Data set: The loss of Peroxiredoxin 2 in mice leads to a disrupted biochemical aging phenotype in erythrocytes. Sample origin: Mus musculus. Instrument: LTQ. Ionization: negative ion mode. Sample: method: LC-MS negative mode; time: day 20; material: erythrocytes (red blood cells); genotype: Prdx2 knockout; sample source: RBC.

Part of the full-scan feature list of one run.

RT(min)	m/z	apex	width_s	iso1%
4.80	392.9	2.3e3	7	-
4.80	495.3	1.8e3	4	-
4.80	790.8	1.7e3	4	-
4.80	509.1	1.7e3	3	-
4.80	516.6	1.6e3	5	-
4.80	477.1	1.5e3	2	-
4.81	499.0	1.9e3	3	-
4.81	394.6	1.4e3	3	-
4.82	380.0	6.0e3	2	-
4.82	356.3	4.1e3	8	-
4.82	441.5	3.2e3	4	-
4.82	443.7	2.9e3	4	-
4.82	501.5	2.8e3	2	-
4.82	513.5	1.7e3	3	-
4.82	432.0	1.6e3	4	-
4.82	496.7	1.6e3	11	-
4.83	242.4	5.6e3	13	-
4.83	381.9	4.1e3	2	-
4.83	268.5	3.8e3	7	-
4.83	378.4	2.6e3	7	-
4.83	453.5	2.3e3	3	-
4.83	415.1	1.9e3	4	-
4.83	408.1	1.7e3	6	-
4.83	581.4	1.7e3	3	-
4.83	639.7	1.4e3	3	-
4.83	498.1	1.3e3	6	-
4.83	299.3	1.1e4	2	-
4.83	298.4	3.9e3	7	-
4.83	506.0	1.9e3	3	-
4.83	421.8	1.6e3	3	-
4.83	402.9	1.5e3	3	-
4.83	697.7	1.5e3	4	-
4.83	482.2	1.4e3	6	-
4.84	334.6	8.9e3	38	-
4.84	476.3	3.0e3	5	-
4.84	372.4	2.8e3	4	-
4.84	462.0	2.5e3	5	-
4.84	568.3	1.5e3	7	-
4.84	554.8	1.3e3	5	-
4.85	266.4	6.2e3	2	-
